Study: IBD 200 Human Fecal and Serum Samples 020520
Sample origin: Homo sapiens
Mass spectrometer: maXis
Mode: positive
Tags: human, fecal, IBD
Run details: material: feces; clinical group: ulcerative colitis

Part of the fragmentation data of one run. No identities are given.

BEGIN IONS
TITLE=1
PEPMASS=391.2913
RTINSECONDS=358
145.103 999
309.259 902
355.263 409
147.119 388
149.134 376
213.165 327
199.150 302
161.132 260
159.117 249
201.165 241
215.180 216
171.118 214
187.148 211
93.070 210
227.179 205
337.250 194
107.086 192
109.101 187
END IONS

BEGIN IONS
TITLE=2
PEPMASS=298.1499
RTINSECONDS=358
141.071 999
169.065 570
227.071 159
197.060 148
103.057 139
131.053 133
142.076 63
170.068 61
124.079 43
132.053 40
115.054 39
163.057 38
END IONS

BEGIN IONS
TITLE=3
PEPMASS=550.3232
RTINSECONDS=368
532.308 999
533.305 847
125.059 323
548.295 304
136.111 225
123.039 219
181.108 219
180.102 206
99.084 190
303.175 190
259.179 184
END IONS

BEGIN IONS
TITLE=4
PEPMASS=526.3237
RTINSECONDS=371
309.259 999
355.264 432
145.101 270
310.262 231
337.253 229
149.134 154
201.166 143
199.149 134
319.244 106
215.183 104
213.163 96
147.114 89
259.171 89
338.256 84
146.107 75
161.135 70
123.081 68
109.102 67
END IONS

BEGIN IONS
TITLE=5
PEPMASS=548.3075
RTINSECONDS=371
548.301 999
180.103 131
530.289 114
299.175 42
512.288 42
532.298 33
304.177 33
531.284 31
546.337 27
323.149 27
254.112 25
END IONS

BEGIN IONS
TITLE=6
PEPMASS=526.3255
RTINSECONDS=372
309.259 999
145.102 662
355.261 361
337.255 239
319.245 203
215.181 181
245.152 166
201.165 155
147.119 146
310.268 121
356.268 119
133.101 112
135.119 112
213.165 112
200.152 103
81.070 101
173.133 98
107.085 95
END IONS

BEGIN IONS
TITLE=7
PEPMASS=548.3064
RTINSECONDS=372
548.301 999
180.102 316
530.286 144
532.311 122
123.041 86
259.183 74
283.006 69
531.292 68
223.099 60
297.140 54
301.113 53
END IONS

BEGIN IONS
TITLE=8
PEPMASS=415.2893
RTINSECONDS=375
357.278 999
413.238 889
247.170 535
147.117 526
395.224 495
135.118 493
121.104 414
109.104 354
153.091 343
119.085 336
189.165 325
396.227 320
193.122 302
93.073 287
195.138 282
203.179 278
133.103 269
221.153 269
END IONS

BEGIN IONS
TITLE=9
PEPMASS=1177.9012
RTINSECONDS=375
357.280 999
785.591 927
375.290 475
786.596 462
358.284 258
787.600 164
376.293 127
767.583 104
768.582 71
393.299 63
339.269 36
359.287 28
788.603 28
377.296 22
END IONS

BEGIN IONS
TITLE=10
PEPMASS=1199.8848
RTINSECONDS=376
807.574 999
415.284 799
808.577 480
416.287 194
809.579 159
433.293 79
810.583 26
417.293 20
END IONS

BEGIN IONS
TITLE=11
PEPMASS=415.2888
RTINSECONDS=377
415.284 999
357.277 137
413.235 125
161.134 122
109.102 119
215.183 95
175.151 92
147.115 91
149.132 91
135.117 89
397.305 87
121.102 85
133.100 85
105.071 81
289.225 79
93.071 67
396.224 62
201.170 55
END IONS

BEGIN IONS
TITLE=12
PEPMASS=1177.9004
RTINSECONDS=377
785.595 999
357.279 907
375.290 522
786.592 484
358.286 303
787.596 199
767.574 124
376.298 122
393.304 78
768.584 51
788.602 39
339.269 38
394.308 34
783.357 33
377.293 30
750.570 27
191.091 21
END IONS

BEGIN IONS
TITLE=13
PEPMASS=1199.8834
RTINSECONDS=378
415.283 999
807.574 958
808.577 503
416.287 232
809.580 168
433.293 79
417.288 38
434.296 34
155.071 33
810.589 21
END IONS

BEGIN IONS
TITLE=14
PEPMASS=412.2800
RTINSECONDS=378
357.281 999
397.310 549
358.284 219
203.183 152
243.212 149
161.134 125
135.118 120
247.169 118
263.198 116
195.140 106
237.116 102
221.154 101
249.184 93
275.202 86
339.271 82
159.121 81
277.222 81
321.260 81
END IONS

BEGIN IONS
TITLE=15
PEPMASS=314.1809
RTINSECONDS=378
131.050 999
103.055 593
138.092 190
161.060 131
132.053 92
135.045 49
104.059 27
314.178 27
129.071 22
END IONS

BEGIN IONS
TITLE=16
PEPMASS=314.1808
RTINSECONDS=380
131.050 999
103.055 591
138.092 231
141.071 149
161.060 113
132.054 98
169.066 79
135.045 67
104.057 47
77.039 25
115.055 23
227.072 22
142.073 22
END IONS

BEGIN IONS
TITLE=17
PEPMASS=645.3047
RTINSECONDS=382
334.141 999
336.159 238
335.145 214
337.163 99
495.225 30
415.286 27
END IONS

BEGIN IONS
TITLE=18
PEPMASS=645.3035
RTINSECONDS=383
334.143 999
335.146 206
336.159 131
352.150 61
337.156 41
337.100 30
137.060 21
END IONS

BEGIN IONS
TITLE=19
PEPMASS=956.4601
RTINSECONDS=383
334.142 999
335.145 185
336.158 128
352.154 95
645.293 52
646.292 43
353.157 24
337.161 21
END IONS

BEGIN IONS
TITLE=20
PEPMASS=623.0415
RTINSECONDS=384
540.005 999
558.018 309
477.987 300
393.972 176
475.996 164
455.984 163
312.161 143
541.009 143
227.071 124
415.972 115
331.959 81
413.982 75
289.944 69
269.936 67
457.985 53
311.148 47
351.962 47
353.955 43
END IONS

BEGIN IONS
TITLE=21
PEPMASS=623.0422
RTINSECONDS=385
540.006 999
477.989 283
558.018 244
455.989 183
475.996 157
393.970 135
541.009 129
413.979 107
312.161 106
227.071 96
415.975 95
331.955 66
351.961 61
395.968 46
457.986 44
559.024 44
478.979 40
END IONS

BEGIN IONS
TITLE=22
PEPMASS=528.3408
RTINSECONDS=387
492.310 999
339.268 512
236.093 400
321.257 382
215.180 361
493.317 265
218.085 204
161.133 200
211.148 178
135.117 174
229.158 165
243.176 156
154.052 155
107.086 139
295.244 138
147.118 132
340.271 122
121.103 121
END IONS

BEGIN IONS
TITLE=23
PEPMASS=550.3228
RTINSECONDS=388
532.303 999
533.307 417
492.311 66
534.311 61
514.289 39
397.270 33
334.142 32
548.276 28
489.327 23
END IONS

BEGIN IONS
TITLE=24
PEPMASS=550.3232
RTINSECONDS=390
532.305 999
533.309 334
534.311 177
397.267 59
179.073 50
176.030 41
121.063 35
80.948 33
506.336 30
515.291 30
END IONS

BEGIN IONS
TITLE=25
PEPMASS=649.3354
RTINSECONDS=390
338.174 999
334.142 329
339.177 209
335.150 123
585.300 65
361.208 59
197.082 51
END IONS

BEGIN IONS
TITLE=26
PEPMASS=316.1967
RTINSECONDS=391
135.045 999
112.076 121
86.097 101
136.048 67
69.070 51
159.081 43
194.154 35
187.077 32
149.061 28
213.091 25
105.035 21
79.055 20
129.071 20
END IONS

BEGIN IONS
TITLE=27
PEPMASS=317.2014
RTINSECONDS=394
135.045 999
136.047 139
112.077 119
77.038 84
159.080 84
79.054 51
189.098 49
86.096 42
155.085 42
69.070 40
80.948 36
145.064 36
154.123 28
END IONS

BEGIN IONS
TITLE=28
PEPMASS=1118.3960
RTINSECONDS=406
644.011 999
645.026 163
498.363 122
497.364 93
357.150 60
515.206 55
END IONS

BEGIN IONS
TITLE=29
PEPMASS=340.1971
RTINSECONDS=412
131.049 999
112.076 399
103.055 394
164.107 202
69.071 144
161.061 125
138.093 123
84.082 106
104.057 106
180.133 94
179.131 90
95.049 74
151.099 66
178.127 60
150.094 58
136.110 56
81.034 55
132.051 47
END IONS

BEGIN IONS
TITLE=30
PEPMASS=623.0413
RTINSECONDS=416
540.007 999
477.991 375
558.015 360
455.991 204
393.972 167
475.995 158
413.979 125
331.958 118
541.005 90
415.972 86
559.018 82
291.941 52
478.986 47
289.947 47
351.958 46
END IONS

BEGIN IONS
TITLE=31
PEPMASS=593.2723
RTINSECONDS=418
308.127 999
309.130 206
326.135 205
80.949 135
171.123 105
273.119 100
END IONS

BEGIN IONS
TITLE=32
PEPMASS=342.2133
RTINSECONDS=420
135.045 999
131.049 161
138.093 114
103.055 84
161.060 78
342.209 76
159.044 62
86.097 61
136.049 58
112.076 57
157.067 57
229.121 55
132.054 41
129.069 40
159.083 39
123.077 33
199.114 30
79.054 26
END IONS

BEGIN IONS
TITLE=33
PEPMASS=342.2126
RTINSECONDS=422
135.045 999
136.047 122
103.055 121
131.051 108
342.210 101
138.091 99
161.061 91
86.095 66
140.106 53
129.071 49
145.064 46
230.127 43
119.048 42
117.069 41
98.099 40
112.077 39
124.115 37
229.118 33
END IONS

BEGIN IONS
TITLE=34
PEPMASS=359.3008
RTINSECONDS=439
121.101 999
135.117 970
95.085 860
149.133 849
107.086 701
109.100 621
81.071 499
93.070 494
133.103 285
147.119 281
79.055 267
123.117 225
161.134 223
119.087 184
173.134 163
163.149 137
149.097 127
145.102 122
END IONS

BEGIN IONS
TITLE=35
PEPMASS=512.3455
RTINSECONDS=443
494.326 999
323.273 569
341.286 503
236.091 466
135.118 422
495.330 391
154.052 279
177.129 255
149.134 244
121.102 241
250.107 236
324.276 216
109.102 207
136.043 206
218.083 195
189.163 174
107.086 162
177.164 159
END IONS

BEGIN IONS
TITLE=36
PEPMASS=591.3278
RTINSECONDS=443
301.157 999
180.101 422
303.173 331
302.158 170
299.139 93
466.235 88
304.178 86
568.285 50
124.053 44
123.043 44
179.075 41
301.099 38
524.292 38
237.109 36
END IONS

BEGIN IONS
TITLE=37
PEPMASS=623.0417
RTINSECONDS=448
540.008 999
477.989 302
558.016 294
393.971 170
475.997 158
415.975 134
455.989 122
413.976 105
541.010 80
289.946 70
351.963 62
331.955 61
457.986 57
269.938 56
478.980 55
END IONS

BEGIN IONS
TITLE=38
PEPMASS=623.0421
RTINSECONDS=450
540.006 999
477.991 327
558.018 233
475.997 187
413.976 117
455.990 114
541.009 110
415.976 102
393.975 92
351.959 86
353.957 66
289.943 63
331.953 51
125.994 49
478.989 42
227.072 39
559.017 38
323.254 35
END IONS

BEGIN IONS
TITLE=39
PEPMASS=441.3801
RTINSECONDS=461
95.086 999
121.102 732
107.086 634
163.149 535
119.086 531
135.117 500
161.133 497
109.102 494
133.102 493
229.195 439
175.149 436
203.180 429
149.134 396
93.070 352
201.165 345
215.180 325
123.118 318
145.102 317
END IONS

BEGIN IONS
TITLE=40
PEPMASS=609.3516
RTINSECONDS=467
123.041 999
607.318 999
226.947 932
293.139 864
361.169 851
200.953 824
END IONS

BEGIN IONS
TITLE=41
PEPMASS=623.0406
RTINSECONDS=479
540.008 999
477.990 453
558.017 363
393.969 226
455.989 202
475.990 181
541.008 126
413.977 125
415.975 116
331.959 109
478.992 56
457.980 54
END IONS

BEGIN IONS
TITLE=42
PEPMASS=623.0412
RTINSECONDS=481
540.007 999
477.988 367
558.016 323
475.995 249
413.977 192
393.968 169
455.989 165
541.009 133
415.972 123
351.964 89
331.954 82
269.938 56
352.945 54
290.925 49
353.958 49
END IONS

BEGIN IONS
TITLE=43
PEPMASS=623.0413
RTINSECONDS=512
540.006 999
477.988 353
455.988 231
558.017 223
475.994 204
393.975 171
541.006 163
331.956 122
415.978 109
395.962 73
413.974 62
125.992 49
END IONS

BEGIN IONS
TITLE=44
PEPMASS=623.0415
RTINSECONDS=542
623.033 999
540.007 899
477.988 306
558.014 240
455.988 136
393.971 125
413.978 115
475.998 113
415.975 104
541.017 101
331.957 83
289.944 48
478.999 48
290.933 46
395.964 45
351.965 45
352.940 45
457.985 44
END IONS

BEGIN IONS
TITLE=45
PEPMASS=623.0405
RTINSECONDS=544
623.032 999
540.009 885
477.989 360
558.016 242
393.969 159
475.996 150
413.982 136
455.988 118
541.015 97
414.975 56
289.946 54
415.977 52
331.949 50
457.986 50
311.953 42
237.110 37
END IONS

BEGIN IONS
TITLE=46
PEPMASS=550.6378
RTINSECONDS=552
550.632 999
307.118 63
295.157 59
82.946 50
179.067 48
123.042 47
205.086 47
448.244 45
265.131 44
323.149 43
END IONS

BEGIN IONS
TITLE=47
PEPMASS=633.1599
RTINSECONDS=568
123.042 999
226.954 725
216.932 458
307.121 380
631.488 380
184.888 349
163.073 337
197.081 314
193.085 298
158.970 290
223.095 274
592.589 270
362.856 259
543.426 259
99.087 251
242.848 251
137.058 247
253.100 247
END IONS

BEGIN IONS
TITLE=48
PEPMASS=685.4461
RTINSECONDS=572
123.043 999
226.953 837
197.078 739
237.112 627
216.925 600
209.077 466
311.146 439
195.097 412
181.087 390
293.138 381
309.134 358
627.552 340
113.057 300
683.328 300
193.088 296
200.949 287
242.120 287
423.197 282
END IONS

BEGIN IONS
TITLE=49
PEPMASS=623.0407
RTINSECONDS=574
623.031 999
540.008 962
558.020 334
477.988 319
475.995 238
455.987 211
393.971 178
541.007 99
413.977 98
415.975 88
331.949 68
351.958 55
197.081 54
289.947 54
391.973 45
123.043 42
269.937 42
602.024 41
END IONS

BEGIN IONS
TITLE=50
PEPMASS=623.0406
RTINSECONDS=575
540.007 999
477.992 377
558.016 337
475.995 234
415.976 181
393.971 178
455.982 159
541.011 103
331.956 101
351.963 98
289.943 87
237.115 77
413.977 70
333.951 62
352.948 57
457.981 57
END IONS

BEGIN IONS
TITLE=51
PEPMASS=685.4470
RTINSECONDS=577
216.923 999
181.087 575
251.125 553
237.110 526
235.137 483
177.092 478
226.951 478
137.059 467
281.134 456
193.084 451
196.074 440
221.110 408
323.149 403
383.207 387
195.101 381
211.102 381
515.244 344
429.364 338
END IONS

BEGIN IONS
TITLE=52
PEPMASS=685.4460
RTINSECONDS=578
123.043 999
137.058 795
311.145 556
216.924 514
211.092 504
226.954 481
221.117 419
252.133 404
227.027 395
289.059 357
90.974 328
683.368 314
193.084 309
346.785 309
309.137 304
464.721 300
197.081 285
218.913 281
END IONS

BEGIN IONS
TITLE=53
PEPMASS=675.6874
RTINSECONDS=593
338.341 999
339.344 299
321.316 231
303.309 119
322.320 85
109.101 58
163.148 55
97.102 47
114.092 47
111.116 46
212.201 44
142.121 44
304.308 43
254.250 40
123.119 37
268.262 37
340.346 37
95.086 34
END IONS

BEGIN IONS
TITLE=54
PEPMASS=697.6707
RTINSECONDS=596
360.324 999
361.327 251
226.952 101
253.107 70
267.121 57
237.114 56
349.197 51
158.966 50
323.144 50
181.083 49
367.173 47
137.058 46
379.178 46
132.984 44
216.922 43
249.107 41
212.986 39
209.081 38
END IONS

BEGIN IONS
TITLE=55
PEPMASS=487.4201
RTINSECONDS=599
90.977 999
184.890 627
158.966 570
237.111 559
123.043 426
218.924 415
80.948 408
279.116 289
239.093 270
319.133 263
323.144 263
485.404 263
216.924 260
226.960 260
485.351 260
128.956 242
283.115 242
191.070 238
END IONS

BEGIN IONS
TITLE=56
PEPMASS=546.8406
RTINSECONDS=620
216.925 999
226.953 610
158.965 381
218.923 298
137.058 296
544.282 272
206.896 249
545.336 239
197.078 237
211.100 231
181.083 201
308.887 191
252.874 188
544.470 178
342.871 168
123.081 164
90.975 154
293.180 146
END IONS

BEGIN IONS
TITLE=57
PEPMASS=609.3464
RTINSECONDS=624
226.954 999
123.042 907
216.924 840
137.058 695
200.952 674
209.075 662
293.136 637
237.113 624
197.078 537
309.164 508
323.150 495
607.319 462
271.115 441
218.918 420
349.164 379
295.156 358
307.151 345
231.070 320
END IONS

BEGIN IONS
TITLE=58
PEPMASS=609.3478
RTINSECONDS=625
609.339 999
200.953 317
237.112 171
123.042 109
193.087 108
181.084 102
216.926 97
607.298 94
209.082 91
291.158 88
158.965 79
221.115 78
137.058 75
218.919 73
251.127 71
267.132 71
197.077 70
367.172 61
END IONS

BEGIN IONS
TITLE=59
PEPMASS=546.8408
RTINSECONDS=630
216.922 999
226.955 781
545.259 455
342.865 428
123.042 322
211.099 300
179.067 293
206.892 235
543.449 227
197.081 223
209.073 213
381.192 208
419.177 208
545.340 208
224.095 203
195.103 184
218.923 184
181.085 181
END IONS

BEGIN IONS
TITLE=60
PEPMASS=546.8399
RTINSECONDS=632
216.925 999
226.952 673
218.922 197
342.873 191
352.897 178
179.072 148
206.895 145
387.194 142
544.278 130
419.183 129
80.945 125
251.125 122
235.130 120
293.180 104
164.084 102
265.179 102
355.178 102
121.062 99
END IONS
